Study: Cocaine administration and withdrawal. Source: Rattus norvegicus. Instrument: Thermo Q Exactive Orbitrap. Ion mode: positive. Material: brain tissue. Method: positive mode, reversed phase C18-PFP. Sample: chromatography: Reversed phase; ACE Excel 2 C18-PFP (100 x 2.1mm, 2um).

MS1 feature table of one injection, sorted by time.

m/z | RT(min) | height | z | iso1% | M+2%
932.2 | 2.92 | 3.7e4 | - | - | -
662.8 | 2.92 | 3.5e4 | - | - | -
915.4 | 2.92 | 3.2e4 | - | - | -
940.8 | 2.92 | 2.6e4 | - | - | -
142.1 | 2.92 | 8.6e4 | - | - | -
831.6 | 2.92 | 7.3e4 | - | - | -
705.3 | 2.92 | 7.1e4 | - | - | -
704.2 | 2.92 | 6.0e4 | - | - | -
918.4 | 2.92 | 5.4e4 | - | - | -
862.2 | 2.92 | 4.9e4 | - | - | -
751.7 | 2.92 | 4.8e4 | - | - | -
236.2 | 2.92 | 4.5e4 | - | - | -
890.7 | 2.92 | 4.3e4 | - | - | -
883.5 | 2.92 | 4.2e4 | 1 | 84 | -
778.8 | 2.92 | 4.0e4 | - | - | -
887.0 | 2.92 | 3.9e4 | - | - | -
713.4 | 2.92 | 3.8e4 | - | - | -
502.2 | 2.92 | 3.8e4 | 1 | 53 | -
194.0 | 2.92 | 3.7e4 | - | - | -
561.4 | 2.92 | 3.7e4 | - | - | -
224.2 | 2.92 | 3.4e4 | - | - | -
951.5 | 2.92 | 3.3e4 | - | - | -
759.9 | 2.92 | 3.2e4 | - | - | -
715.0 | 2.92 | 3.2e4 | - | - | -
827.2 | 2.92 | 3.0e4 | - | - | -
923.1 | 2.92 | 3.0e4 | 1 | 90 | -
997.7 | 2.92 | 2.6e4 | - | - | -
748.2 | 2.93 | 1.0e5 | - | - | -
701.7 | 2.93 | 8.0e4 | - | - | -
597.1 | 2.93 | 7.8e4 | - | - | -
740.2 | 2.93 | 6.0e4 | - | - | -
666.5 | 2.93 | 5.5e4 | - | - | -
968.8 | 2.93 | 5.1e4 | - | - | -
676.6 | 2.93 | 4.7e4 | - | - | -
924.5 | 2.93 | 4.4e4 | - | - | -
860.1 | 2.93 | 2.9e4 | - | - | -
640.6 | 2.94 | 9.6e4 | - | - | -
798.2 | 2.94 | 9.3e4 | - | - | -
195.1 | 2.94 | 8.2e4 | - | - | -
615.8 | 2.94 | 7.6e4 | - | - | -
663.5 | 2.94 | 6.3e4 | - | - | -
656.1 | 2.94 | 6.2e4 | - | - | -
813.3 | 2.94 | 6.1e4 | - | - | -
882.9 | 2.94 | 6.1e4 | - | - | -
659.6 | 2.94 | 5.9e4 | - | - | -
643.8 | 2.94 | 5.7e4 | - | - | -
917.8 | 2.94 | 5.6e4 | - | - | -
623.6 | 2.94 | 5.6e4 | - | - | -
837.3 | 2.94 | 5.4e4 | - | - | -
602.9 | 2.94 | 5.4e4 | - | - | -
671.5 | 2.94 | 4.9e4 | - | - | -
491.3 | 2.94 | 4.8e4 | - | - | -
784.9 | 2.94 | 4.6e4 | - | - | -
927.6 | 2.94 | 4.1e4 | - | - | -
605.0 | 2.94 | 4.1e4 | - | - | -
872.0 | 2.94 | 3.9e4 | - | - | -
437.4 | 2.94 | 3.8e4 | - | - | -
627.5 | 2.94 | 3.8e4 | - | - | -
626.8 | 2.94 | 3.7e4 | - | - | -
870.7 | 2.94 | 3.7e4 | - | - | -
791.6 | 2.94 | 3.7e4 | - | - | -
898.5 | 2.94 | 3.3e4 | - | - | -
714.3 | 2.94 | 3.1e4 | - | - | -
512.8 | 2.94 | 3.1e4 | - | - | -
712.5 | 2.94 | 3.1e4 | - | - | -
732.8 | 2.94 | 3.0e4 | - | - | -
929.9 | 2.94 | 3.0e4 | - | - | -
526.7 | 2.94 | 3.0e4 | - | - | -
994.7 | 2.94 | 2.7e4 | - | - | -
718.5 | 2.94 | 2.6e4 | - | - | -
783.5 | 2.94 | 2.6e4 | - | - | -
775.5 | 2.94 | 7.5e4 | - | - | -
233.2 | 2.94 | 6.7e4 | - | - | -
610.3 | 2.94 | 6.2e4 | - | - | -
652.6 | 2.94 | 5.1e4 | - | - | -
588.3 | 2.94 | 4.3e4 | - | - | -
930.6 | 2.94 | 3.9e4 | - | - | -
767.8 | 2.94 | 3.8e4 | - | - | -
506.4 | 2.94 | 3.7e4 | - | - | -
250.1 | 2.94 | 3.5e4 | - | - | -
672.2 | 2.94 | 3.2e4 | - | - | -
889.1 | 2.94 | 3.1e4 | - | - | -
605.4 | 2.95 | 7.4e4 | - | - | -
806.4 | 2.95 | 6.2e4 | - | - | -
653.6 | 2.95 | 6.2e4 | - | - | -
703.8 | 2.95 | 5.7e4 | - | - | -
636.6 | 2.95 | 4.4e4 | - | - | -
891.0 | 2.95 | 3.7e4 | - | - | -
543.0 | 2.95 | 3.1e4 | - | - | -
975.9 | 2.95 | 3.0e4 | - | - | -
651.0 | 2.96 | 9.7e4 | - | - | -
723.9 | 2.96 | 9.3e4 | 1 | 53 | -
810.6 | 2.96 | 7.5e4 | - | - | -
580.4 | 2.96 | 6.9e4 | - | - | -
843.8 | 2.96 | 6.5e4 | - | - | -
637.5 | 2.96 | 6.0e4 | - | - | -
664.5 | 2.96 | 5.8e4 | - | - | -
645.1 | 2.96 | 5.6e4 | - | - | -
869.9 | 2.96 | 4.5e4 | - | - | -
444.8 | 2.96 | 4.1e4 | - | - | -
911.9 | 2.96 | 4.1e4 | - | - | -
566.0 | 2.96 | 3.8e4 | - | - | -
876.0 | 2.96 | 3.7e4 | - | - | -
694.2 | 2.96 | 3.3e4 | - | - | -
486.5 | 2.96 | 2.8e4 | - | - | -
507.8 | 2.96 | 2.8e4 | - | - | -
113.2 | 2.96 | 2.6e4 | - | - | -
696.4 | 2.96 | 7.1e4 | - | - | -
722.0 | 2.96 | 6.6e4 | - | - | -
809.3 | 2.96 | 5.5e4 | - | - | -
543.5 | 2.96 | 5.5e4 | - | - | -
846.0 | 2.96 | 5.3e4 | - | - | -
922.6 | 2.96 | 3.8e4 | - | - | -
858.4 | 2.96 | 3.7e4 | - | - | -
487.7 | 2.96 | 3.7e4 | - | - | -
667.7 | 2.96 | 3.6e4 | - | - | -
691.4 | 2.96 | 3.6e4 | - | - | -
887.9 | 2.96 | 3.4e4 | - | - | -
762.8 | 2.96 | 3.3e4 | - | - | -
840.6 | 2.96 | 2.8e4 | - | - | -
909.7 | 2.97 | 1.1e5 | - | - | -
722.5 | 2.97 | 9.2e4 | 1 | 65 | -
695.9 | 2.97 | 7.3e4 | 1 | 70 | -
579.6 | 2.97 | 6.4e4 | - | - | -
684.1 | 2.97 | 5.6e4 | - | - | -
809.7 | 2.97 | 5.6e4 | - | - | -
664.2 | 2.97 | 5.1e4 | - | - | -
626.4 | 2.97 | 3.3e4 | - | - | -
564.5 | 2.97 | 3.1e4 | - | - | -
881.0 | 2.97 | 2.8e4 | - | - | -
531.7 | 2.98 | 9.4e4 | - | - | -
810.1 | 2.98 | 6.0e4 | - | - | -
744.3 | 2.98 | 5.7e4 | - | - | -
881.9 | 2.98 | 5.0e4 | - | - | -
879.6 | 2.98 | 4.9e4 | - | - | -
624.4 | 2.98 | 4.3e4 | - | - | -
672.6 | 2.98 | 4.1e4 | - | - | -
850.1 | 2.98 | 4.0e4 | - | - | -
716.3 | 2.98 | 4.0e4 | - | - | -
693.3 | 2.98 | 4.0e4 | - | - | -
796.8 | 2.98 | 3.4e4 | - | - | -
884.3 | 2.98 | 3.1e4 | - | - | -
844.2 | 2.98 | 3.0e4 | - | - | -
943.4 | 2.98 | 3.0e4 | - | - | -
262.1 | 2.98 | 2.9e4 | - | - | -
598.0 | 2.98 | 7.7e4 | - | - | -
611.4 | 2.98 | 7.6e4 | - | - | -
279.2 | 2.98 | 7.3e4 | - | - | -
753.9 | 2.98 | 4.9e4 | - | - | -
919.8 | 2.98 | 4.2e4 | - | - | -
280.2 | 2.98 | 3.9e4 | - | - | -
807.7 | 2.98 | 3.5e4 | - | - | -
913.8 | 2.98 | 3.2e4 | - | - | -
560.4 | 2.98 | 2.9e4 | - | - | -
789.5 | 2.98 | 2.9e4 | - | - | -
801.8 | 2.99 | 1.0e5 | 1 | 23 | -
611.8 | 2.99 | 8.9e4 | - | - | -
216.2 | 2.99 | 8.7e4 | - | - | -
685.3 | 2.99 | 6.1e4 | - | - | -
631.0 | 2.99 | 5.2e4 | - | - | -
620.7 | 2.99 | 4.7e4 | - | - | -
904.3 | 2.99 | 4.3e4 | - | - | -
705.9 | 2.99 | 4.3e4 | - | - | -
510.6 | 2.99 | 3.9e4 | - | - | -
780.9 | 2.99 | 3.9e4 | - | - | -
720.4 | 2.99 | 3.8e4 | - | - | -
827.3 | 2.99 | 3.7e4 | - | - | -
836.7 | 2.99 | 3.1e4 | - | - | -
990.7 | 2.99 | 3.0e4 | - | - | -
804.3 | 2.99 | 2.8e4 | - | - | -
838.0 | 2.99 | 2.8e4 | - | - | -
793.3 | 3.00 | 1.1e5 | - | - | -
583.5 | 3.00 | 1.1e5 | - | - | -
597.7 | 3.00 | 1.1e5 | - | - | -
813.0 | 3.00 | 1.0e5 | - | - | -
636.3 | 3.00 | 9.5e4 | - | - | -
601.9 | 3.00 | 9.1e4 | - | - | -
637.2 | 3.00 | 8.5e4 | - | - | -
708.3 | 3.00 | 8.2e4 | - | - | -
971.7 | 3.00 | 7.4e4 | - | - | -
802.1 | 3.00 | 6.3e4 | 1 | 37 | -
661.4 | 3.00 | 6.2e4 | - | - | -
606.9 | 3.00 | 5.3e4 | - | - | -
645.6 | 3.00 | 5.0e4 | - | - | -
725.6 | 3.00 | 4.1e4 | - | - | -
692.2 | 3.00 | 3.9e4 | - | - | -
625.3 | 3.00 | 3.9e4 | - | - | -
699.2 | 3.00 | 3.8e4 | 1 | 65 | -
826.7 | 3.00 | 3.8e4 | - | - | -
660.2 | 3.00 | 3.5e4 | - | - | -
815.2 | 3.00 | 3.0e4 | - | - | -
317.3 | 3.00 | 2.6e4 | - | - | -
729.6 | 3.00 | 1.1e5 | 1 | 20 | -
476.4 | 3.00 | 9.3e4 | - | - | -
95.1 | 3.00 | 6.7e4 | - | - | -
660.9 | 3.00 | 6.7e4 | - | - | -
845.0 | 3.00 | 5.1e4 | - | - | -
897.7 | 3.00 | 5.0e4 | - | - | -
605.9 | 3.00 | 4.5e4 | - | - | -
549.1 | 3.00 | 4.4e4 | - | - | -
